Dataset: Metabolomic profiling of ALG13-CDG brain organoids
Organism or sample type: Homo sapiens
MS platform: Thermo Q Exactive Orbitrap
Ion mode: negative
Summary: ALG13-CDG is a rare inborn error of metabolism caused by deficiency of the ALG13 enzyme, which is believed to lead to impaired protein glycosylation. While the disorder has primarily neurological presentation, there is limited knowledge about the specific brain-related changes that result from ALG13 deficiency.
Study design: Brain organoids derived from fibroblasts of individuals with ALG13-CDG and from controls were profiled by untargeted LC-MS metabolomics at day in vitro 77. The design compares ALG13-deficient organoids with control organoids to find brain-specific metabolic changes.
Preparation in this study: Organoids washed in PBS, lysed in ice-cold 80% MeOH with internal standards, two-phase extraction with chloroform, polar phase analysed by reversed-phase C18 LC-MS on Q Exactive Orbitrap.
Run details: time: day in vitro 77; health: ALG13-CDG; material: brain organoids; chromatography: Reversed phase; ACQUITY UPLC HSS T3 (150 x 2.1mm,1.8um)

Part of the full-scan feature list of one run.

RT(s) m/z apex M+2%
65 72.115 8.1e5 -
65 936.015 7.9e5 -
65 1008.963 7.7e5 30
65 690.011 6.7e5 -
65 696.931 6.6e5 -
65 985.002 6.4e5 -
65 918.975 6.2e5 -
65 489.085 6.1e5 -
65 650.968 6.1e5 -
65 764.026 6.0e5 -
65 653.091 5.8e5 -
65 877.975 5.7e5 -
65 829.489 5.6e5 -
65 887.028 5.5e5 -
66 145.098 4.1e6 -
66 227.101 4.0e6 -
66 455.014 1.8e6 -
66 854.014 9.2e5 -
66 473.111 9.0e5 -
66 555.115 6.2e5 -
66 568.966 6.2e5 -
66 407.081 5.9e5 -
66 173.104 2.7e6 -
66 255.107 1.4e6 -
66 391.107 1.2e6 -
66 813.515 6.7e5 -
67 977.016 1.7e6 -
67 268.140 9.3e5 -
67 961.042 7.5e5 -
67 208.119 6.4e5 -
67 263.097 6.1e6 5
69 236.065 2.2e6 -
69 318.068 5.5e5 -
73 141.021 5.6e5 -
74 141.020 1.2e6 -
74 212.075 1.3e7 -
76 480.985 8.9e5 -
76 563.987 5.6e5 -
78 116.929 5.9e6 -
78 497.957 1.5e6 9
